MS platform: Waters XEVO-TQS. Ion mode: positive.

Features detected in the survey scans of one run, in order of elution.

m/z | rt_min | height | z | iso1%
421.806 | 15.59 | 1.3e6 | - | -
366.761 | 15.59 | 1.1e6 | - | -
366.505 | 15.59 | 1.1e6 | - | -
367.017 | 15.65 | 1.4e6 | - | -
314.149 | 15.65 | 1.4e6 | - | -
368.490 | 15.65 | 8.9e5 | - | -
394.860 | 15.70 | 1.9e6 | - | -
367.081 | 15.70 | 1.8e6 | - | -
267.553 | 15.75 | 2.2e6 | - | -
269.346 | 15.75 | 1.7e6 | - | -
271.906 | 15.75 | 1.4e6 | - | -
252.960 | 15.81 | 8.6e5 | - | -
313.893 | 15.86 | 1.3e6 | - | -
366.569 | 15.86 | 1.2e6 | - | -
354.152 | 15.96 | 9.5e5 | - | -
272.034 | 16.02 | 1.0e6 | - | -
768.458 | 16.02 | 8.5e5 | - | -
721.286 | 16.07 | 1.1e6 | - | -
550.456 | 16.12 | 2.3e6 | - | -
550.648 | 16.12 | 1.8e6 | - | -
348.328 | 16.12 | 1.4e6 | - | -
395.116 | 16.12 | 1.4e6 | - | -
366.633 | 16.12 | 1.1e6 | - | -
550.392 | 16.23 | 2.6e6 | - | -
549.944 | 16.23 | 1.6e6 | - | -
550.008 | 16.23 | 1.2e6 | - | -
367.145 | 16.23 | 1.2e6 | - | -
333.927 | 16.28 | 2.9e6 | - | -
432.047 | 16.28 | 1.7e6 | - | -
303.588 | 16.33 | 3.2e6 | - | -
796.364 | 16.39 | 3.9e6 | - | -
796.620 | 16.39 | 3.3e6 | - | -
796.108 | 16.39 | 3.1e6 | - | -
550.264 | 16.39 | 3.0e6 | - | -
797.452 | 16.39 | 2.0e6 | - | -
810.125 | 16.44 | 4.1e6 | - | -
810.317 | 16.44 | 3.8e6 | - | -
796.556 | 16.44 | 3.8e6 | - | -
117.653 | 16.44 | 3.5e6 | - | -
796.428 | 16.44 | 3.5e6 | - | -
810.253 | 16.44 | 3.3e6 | - | -
810.765 | 16.44 | 3.2e6 | - | -
407.725 | 16.44 | 3.0e6 | - | -
358.761 | 16.44 | 2.8e6 | - | -
810.701 | 16.44 | 2.2e6 | - | -
824.590 | 16.49 | 4.2e6 | - | -
810.509 | 16.49 | 4.2e6 | - | -
810.061 | 16.49 | 4.0e6 | - | -
810.573 | 16.49 | 4.0e6 | - | -
338.407 | 16.49 | 3.9e6 | - | -
810.381 | 16.49 | 3.9e6 | - | -
796.492 | 16.49 | 3.8e6 | - | -
824.078 | 16.49 | 3.7e6 | - | -
358.825 | 16.49 | 3.7e6 | - | -
796.172 | 16.49 | 3.5e6 | - | -
809.997 | 16.49 | 3.4e6 | - | -
824.014 | 16.49 | 3.4e6 | - | -
359.081 | 16.49 | 3.1e6 | - | -
796.044 | 16.49 | 3.0e6 | - | -
122.326 | 16.49 | 2.9e6 | - | -
358.633 | 16.49 | 2.9e6 | - | -
337.703 | 16.49 | 2.8e6 | - | -
289.891 | 16.49 | 2.5e6 | - | -
361.513 | 16.54 | 3.7e6 | - | -
358.889 | 16.54 | 3.6e6 | - | -
408.173 | 16.54 | 3.3e6 | - | -
171.162 | 16.54 | 3.1e6 | - | -
346.792 | 16.54 | 3.1e6 | - | -
353.896 | 16.54 | 3.1e6 | - | -
118.293 | 16.54 | 3.0e6 | - | -
431.983 | 16.54 | 3.0e6 | - | -
153.112 | 16.54 | 2.8e6 | - | -
334.183 | 16.54 | 2.3e6 | - | -
338.471 | 16.60 | 3.9e6 | - | -
336.551 | 16.60 | 3.9e6 | - | -
261.153 | 16.60 | 3.1e6 | - | -
408.045 | 16.60 | 3.1e6 | - | -
359.145 | 16.60 | 3.0e6 | - | -
276.002 | 16.60 | 2.8e6 | - | -
311.525 | 16.60 | 2.7e6 | - | -
148.760 | 16.60 | 2.6e6 | - | -
353.960 | 16.60 | 2.5e6 | - | -
190.939 | 16.60 | 2.4e6 | - | -
337.831 | 16.65 | 3.8e6 | - | -
359.017 | 16.65 | 3.3e6 | - | -
153.944 | 16.65 | 3.2e6 | - | -
149.144 | 16.65 | 3.0e6 | - | -
157.657 | 16.70 | 3.9e6 | - | -
138.711 | 16.70 | 3.7e6 | - | -
183.067 | 16.70 | 3.4e6 | - | -
312.997 | 16.70 | 3.0e6 | - | -
183.963 | 16.70 | 2.8e6 | - | -
327.078 | 16.70 | 2.7e6 | - | -
313.125 | 16.75 | 3.3e6 | - | -
142.103 | 16.75 | 3.2e6 | - | -
363.689 | 16.75 | 3.2e6 | - | -
140.311 | 16.75 | 3.2e6 | - | -
434.863 | 16.75 | 3.1e6 | - | -
334.119 | 16.75 | 3.0e6 | - | -
361.449 | 16.75 | 3.0e6 | - | -
408.109 | 16.75 | 2.8e6 | - | -
157.529 | 16.75 | 2.7e6 | - | -
276.066 | 16.75 | 2.6e6 | - | -
200.732 | 16.75 | 2.5e6 | - | -
157.785 | 16.81 | 4.1e6 | - | -
180.570 | 16.81 | 3.7e6 | - | -
345.512 | 16.81 | 3.4e6 | - | -
183.899 | 16.81 | 3.3e6 | - | -
136.087 | 16.81 | 3.2e6 | - | -
141.655 | 16.81 | 3.2e6 | - | -
142.231 | 16.81 | 2.3e6 | - | -
166.617 | 16.86 | 3.4e6 | - | -
157.593 | 16.86 | 3.4e6 | - | -
363.625 | 16.86 | 3.2e6 | - | -
184.859 | 16.86 | 3.0e6 | - | -
158.233 | 16.86 | 2.8e6 | - | -
124.566 | 16.91 | 3.8e6 | - | -
198.492 | 16.91 | 3.4e6 | - | -
209.949 | 16.91 | 3.3e6 | - | -
181.659 | 16.91 | 3.3e6 | - | -
200.796 | 16.91 | 3.2e6 | - | -
192.219 | 16.91 | 3.2e6 | - | -
166.745 | 16.91 | 3.2e6 | - | -
200.860 | 16.91 | 2.9e6 | - | -
407.981 | 16.91 | 2.9e6 | - | -
170.906 | 16.91 | 2.8e6 | - | -
334.183 | 16.91 | 2.7e6 | - | -
290.019 | 16.91 | 2.6e6 | - | -
242.719 | 16.97 | 3.2e6 | - | -
180.506 | 16.97 | 3.0e6 | - | -
152.152 | 16.97 | 3.0e6 | - | -
326.822 | 16.97 | 2.6e6 | - | -
367.849 | 16.97 | 2.3e6 | - | -
139.223 | 17.02 | 3.8e6 | - | -
117.781 | 17.02 | 3.7e6 | - | -
167.961 | 17.02 | 3.1e6 | - | -
152.088 | 17.02 | 3.1e6 | - | -
337.319 | 17.07 | 4.0e6 | - | -
154.008 | 17.07 | 3.6e6 | - | -
194.780 | 17.07 | 3.3e6 | - | -
165.145 | 17.07 | 3.1e6 | - | -
191.835 | 17.07 | 2.8e6 | - | -
97.876 | 17.07 | 2.6e6 | - | -
125.718 | 17.07 | 2.4e6 | - | -
148.952 | 17.12 | 3.4e6 | - | -
139.287 | 17.12 | 3.3e6 | - | -
154.584 | 17.12 | 2.9e6 | - | -
154.136 | 17.12 | 2.7e6 | - | -
154.072 | 17.12 | 2.7e6 | - | -
200.988 | 17.18 | 3.9e6 | - | -
148.888 | 17.18 | 3.6e6 | - | -
280.098 | 17.18 | 3.4e6 | - | -
149.144 | 17.18 | 3.4e6 | - | -
364.265 | 17.18 | 3.4e6 | - | -
166.809 | 17.18 | 3.2e6 | - | -
312.997 | 17.18 | 3.2e6 | - | -
170.970 | 17.18 | 3.1e6 | - | -
346.984 | 17.18 | 2.9e6 | - | -
312.933 | 17.18 | 2.5e6 | - | -
194.844 | 17.23 | 3.7e6 | - | -
146.584 | 17.23 | 3.4e6 | - | -
182.683 | 17.23 | 2.9e6 | - | -
152.024 | 17.23 | 2.7e6 | - | -
195.036 | 17.28 | 4.0e6 | - | -
148.824 | 17.28 | 3.4e6 | - | -
191.899 | 17.28 | 3.3e6 | - | -
358.697 | 17.28 | 2.4e6 | - | -
152.920 | 17.33 | 3.3e6 | - | -
183.067 | 17.33 | 3.1e6 | - | -
201.116 | 17.33 | 2.9e6 | - | -
338.343 | 17.39 | 4.0e6 | - | -
191.067 | 17.39 | 3.7e6 | - | -
354.216 | 17.39 | 3.6e6 | - | -
223.966 | 17.39 | 3.6e6 | - | -
192.923 | 17.39 | 3.4e6 | - | -
165.529 | 17.39 | 3.4e6 | - | -
142.039 | 17.39 | 3.3e6 | - | -
279.330 | 17.39 | 3.3e6 | - | -
141.783 | 17.39 | 3.3e6 | - | -
164.889 | 17.39 | 3.2e6 | - | -
179.162 | 17.39 | 3.0e6 | - | -
162.969 | 17.39 | 2.9e6 | - | -
312.421 | 17.44 | 3.4e6 | - | -
192.091 | 17.44 | 3.3e6 | - | -
110.165 | 17.44 | 3.1e6 | - | -
334.247 | 17.44 | 2.8e6 | - | -
184.155 | 17.44 | 2.6e6 | - | -
210.973 | 17.49 | 4.0e6 | - | -
162.841 | 17.49 | 3.8e6 | - | -
200.092 | 17.49 | 3.8e6 | - | -
154.648 | 17.49 | 3.7e6 | - | -
181.659 | 17.49 | 3.6e6 | - | -
138.583 | 17.49 | 2.9e6 | - | -
167.257 | 17.55 | 4.0e6 | - | -
164.761 | 17.55 | 3.8e6 | - | -
98.068 | 17.55 | 3.7e6 | - | -
210.205 | 17.55 | 3.7e6 | - | -
228.062 | 17.55 | 3.4e6 | - | -
165.081 | 17.55 | 3.3e6 | - | -
191.771 | 17.55 | 3.1e6 | - | -
167.833 | 17.55 | 3.1e6 | - | -
142.167 | 17.55 | 3.0e6 | - | -
151.832 | 17.55 | 2.9e6 | - | -
59.985 | 17.55 | 2.9e6 | - | -
138.647 | 17.60 | 4.1e6 | - | -
227.934 | 17.60 | 3.5e6 | - | -
364.265 | 17.60 | 3.3e6 | - | -
97.748 | 17.60 | 3.1e6 | - | -
269.218 | 17.60 | 2.8e6 | - | -
153.816 | 17.65 | 4.0e6 | - | -
164.953 | 17.65 | 3.7e6 | - | -
363.689 | 17.65 | 3.7e6 | - | -
147.160 | 17.70 | 3.9e6 | - | -
227.998 | 17.70 | 3.8e6 | - | -
181.275 | 17.70 | 3.4e6 | - | -
294.948 | 17.70 | 3.4e6 | - | -
183.003 | 17.76 | 3.9e6 | - | -
280.034 | 17.76 | 3.7e6 | - | -
98.004 | 17.76 | 3.6e6 | - | -
227.102 | 17.76 | 3.5e6 | - | -
141.719 | 17.76 | 3.1e6 | - | -
276.194 | 17.76 | 3.1e6 | - | -
165.209 | 17.76 | 3.1e6 | - | -
183.899 | 17.76 | 3.1e6 | - | -
148.760 | 17.81 | 3.5e6 | - | -
138.135 | 17.81 | 3.5e6 | - | -
167.897 | 17.81 | 3.3e6 | - | -
195.228 | 17.81 | 3.1e6 | - | -
223.902 | 17.81 | 3.1e6 | - | -
141.975 | 17.86 | 4.2e6 | - | -
157.721 | 17.86 | 4.1e6 | - | -
141.911 | 17.86 | 3.8e6 | - | -
209.693 | 17.86 | 3.3e6 | - | -
276.002 | 17.86 | 3.3e6 | - | -
121.622 | 17.91 | 4.0e6 | - | -
137.943 | 17.91 | 3.7e6 | - | -
114.005 | 17.91 | 3.6e6 | - | -
142.103 | 17.91 | 3.5e6 | - | -
148.696 | 17.91 | 3.4e6 | - | -
153.176 | 17.91 | 2.9e6 | - | -
60.177 | 17.97 | 4.3e6 | - | -
295.012 | 17.97 | 3.3e6 | - | -
206.685 | 18.02 | 3.8e6 | - | -
347.048 | 18.02 | 3.8e6 | - | -
209.053 | 18.02 | 3.6e6 | - | -
182.875 | 18.02 | 3.4e6 | - | -
192.859 | 18.07 | 4.0e6 | - | -
180.634 | 18.07 | 3.6e6 | - | -
164.825 | 18.13 | 3.9e6 | - | -
190.875 | 18.13 | 3.5e6 | - | -
109.973 | 18.13 | 3.5e6 | - | -
276.258 | 18.13 | 3.4e6 | - | -
305.380 | 18.13 | 3.4e6 | - | -
164.761 | 18.13 | 3.3e6 | - | -
126.230 | 18.13 | 3.3e6 | - | -
353.960 | 18.18 | 4.3e6 | - | -
171.290 | 18.18 | 4.2e6 | - | -
207.197 | 18.18 | 4.1e6 | - | -
167.129 | 18.18 | 4.1e6 | - | -
152.984 | 18.18 | 3.9e6 | - | -
312.933 | 18.18 | 3.4e6 | - | -
59.921 | 18.18 | 3.3e6 | - | -
158.169 | 18.18 | 3.1e6 | - | -
294.820 | 18.18 | 3.1e6 | - | -
166.937 | 18.23 | 4.2e6 | - | -
109.909 | 18.23 | 3.8e6 | - | -
113.941 | 18.23 | 3.8e6 | - | -
334.119 | 18.23 | 3.6e6 | - | -
137.879 | 18.23 | 3.5e6 | - | -
327.014 | 18.23 | 3.4e6 | - | -
295.140 | 18.23 | 3.3e6 | - | -
170.906 | 18.23 | 3.3e6 | - | -
146.520 | 18.23 | 3.2e6 | - | -
166.873 | 18.28 | 4.2e6 | - | -
228.062 | 18.28 | 4.2e6 | - | -
153.048 | 18.28 | 4.1e6 | - | -
228.126 | 18.28 | 4.0e6 | - | -
164.889 | 18.28 | 3.9e6 | - | -
148.888 | 18.28 | 3.8e6 | - | -
201.116 | 18.28 | 3.7e6 | - | -
138.071 | 18.28 | 3.6e6 | - | -
154.136 | 18.28 | 3.6e6 | - | -
165.145 | 18.28 | 3.6e6 | - | -
153.944 | 18.28 | 3.5e6 | - | -
275.938 | 18.28 | 3.4e6 | - | -
97.876 | 18.28 | 3.4e6 | - | -
151.064 | 18.28 | 3.4e6 | - | -
149.080 | 18.34 | 4.1e6 | - | -
223.774 | 18.34 | 4.0e6 | - | -
184.091 | 18.34 | 3.8e6 | - | -
251.616 | 18.34 | 3.8e6 | - | -
110.165 | 18.34 | 3.7e6 | - | -
151.000 | 18.34 | 3.7e6 | - | -
279.842 | 18.34 | 3.6e6 | - | -
238.879 | 18.34 | 3.5e6 | - | -
179.994 | 18.34 | 3.3e6 | - | -
138.007 | 18.34 | 3.1e6 | - | -
209.181 | 18.34 | 3.0e6 | - | -
313.253 | 18.44 | 4.1e6 | - | -
141.655 | 18.44 | 3.9e6 | - | -
59.857 | 18.44 | 3.8e6 | - | -
208.989 | 18.44 | 3.8e6 | - | -
152.792 | 18.44 | 3.7e6 | - | -
227.038 | 18.44 | 3.6e6 | - | -
151.896 | 18.44 | 3.4e6 | - | -
211.165 | 18.44 | 3.3e6 | - | -
295.076 | 18.49 | 4.1e6 | - | -
227.742 | 18.49 | 3.7e6 | - | -
60.177 | 18.49 | 3.6e6 | - | -
168.025 | 18.49 | 3.2e6 | - | -
167.769 | 18.49 | 3.2e6 | - | -
295.012 | 18.55 | 4.0e6 | - | -
361.321 | 18.55 | 3.9e6 | - | -
146.520 | 18.55 | 3.5e6 | - | -
163.161 | 18.55 | 3.2e6 | - | -
312.741 | 18.60 | 4.0e6 | - | -
242.591 | 18.60 | 4.0e6 | - | -
227.102 | 18.60 | 3.9e6 | - | -
224.030 | 18.60 | 3.9e6 | - | -
217.053 | 18.60 | 3.7e6 | - | -
184.987 | 18.60 | 3.7e6 | - | -
354.152 | 18.60 | 3.6e6 | - | -
327.078 | 18.60 | 3.5e6 | - | -
227.870 | 18.60 | 3.4e6 | - | -
360.681 | 18.60 | 3.1e6 | - | -
239.135 | 18.60 | 3.1e6 | - | -
166.681 | 18.65 | 4.3e6 | - | -
151.832 | 18.65 | 4.3e6 | - | -
126.166 | 18.65 | 4.2e6 | - | -
149.528 | 18.65 | 4.1e6 | - | -
182.811 | 18.65 | 4.0e6 | - | -
152.856 | 18.65 | 3.7e6 | - | -
164.697 | 18.65 | 3.6e6 | - | -
136.343 | 18.65 | 3.1e6 | - | -
125.910 | 18.71 | 4.3e6 | - | -
171.098 | 18.71 | 4.3e6 | - | -
239.007 | 18.71 | 4.2e6 | - | -
185.115 | 18.71 | 4.0e6 | - | -
191.707 | 18.71 | 3.8e6 | - | -
126.998 | 18.71 | 3.5e6 | - | -
155.288 | 18.71 | 3.5e6 | - | -
364.265 | 18.71 | 3.3e6 | - | -
97.940 | 18.71 | 3.3e6 | - | -
152.664 | 18.71 | 3.2e6 | - | -
191.899 | 18.76 | 4.1e6 | - | -
226.910 | 18.76 | 4.0e6 | - | -
127.126 | 18.76 | 3.8e6 | - | -
200.796 | 18.76 | 3.5e6 | - | -
314.149 | 18.76 | 3.5e6 | - | -
276.194 | 18.81 | 3.7e6 | - | -
312.485 | 18.81 | 3.2e6 | - | -
157.657 | 18.81 | 3.1e6 | - | -
183.003 | 18.86 | 3.9e6 | - | -
238.751 | 18.86 | 3.8e6 | - | -
360.873 | 18.86 | 3.7e6 | - | -
98.132 | 18.86 | 3.6e6 | - | -
137.047 | 18.86 | 3.4e6 | - | -
223.646 | 18.86 | 3.2e6 | - | -
150.360 | 18.92 | 4.3e6 | - | -
171.162 | 18.92 | 4.2e6 | - | -
294.884 | 18.92 | 3.9e6 | - | -
206.749 | 18.92 | 3.9e6 | - | -
146.200 | 18.92 | 3.7e6 | - | -
142.103 | 18.92 | 3.6e6 | - | -
276.130 | 18.92 | 3.5e6 | - | -
200.028 | 18.92 | 3.4e6 | - | -
364.201 | 18.97 | 4.3e6 | - | -
152.920 | 18.97 | 4.1e6 | - | -
211.229 | 18.97 | 3.3e6 | - | -
192.987 | 19.02 | 4.3e6 | - | -
126.870 | 19.02 | 4.0e6 | - | -
131.543 | 19.02 | 3.9e6 | - | -
148.888 | 19.02 | 3.9e6 | - | -
280.098 | 19.02 | 3.8e6 | - | -
150.872 | 19.02 | 3.8e6 | - | -
195.292 | 19.02 | 3.5e6 | - | -
153.048 | 19.02 | 3.2e6 | - | -
210.589 | 19.07 | 4.1e6 | - | -
166.809 | 19.07 | 4.0e6 | - | -
168.153 | 19.07 | 3.3e6 | - | -
338.087 | 19.13 | 4.0e6 | - | -
118.165 | 19.13 | 3.9e6 | - | -
60.113 | 19.13 | 3.9e6 | - | -
142.167 | 19.13 | 3.7e6 | - | -
98.196 | 19.18 | 4.0e6 | - | -
211.997 | 19.18 | 4.0e6 | - | -
167.961 | 19.18 | 3.7e6 | - | -
168.025 | 19.18 | 3.7e6 | - | -
190.939 | 19.18 | 3.7e6 | - | -
227.742 | 19.18 | 3.6e6 | - | -
227.038 | 19.18 | 3.5e6 | - | -
224.030 | 19.23 | 4.2e6 | - | -
211.933 | 19.23 | 4.2e6 | - | -
225.502 | 19.23 | 4.1e6 | - | -
146.136 | 19.23 | 4.1e6 | - | -
226.398 | 19.23 | 4.0e6 | - | -
294.948 | 19.23 | 3.9e6 | - | -
146.520 | 19.29 | 3.9e6 | - | -
167.769 | 19.29 | 3.7e6 | - | -
194.716 | 19.34 | 4.2e6 | - | -
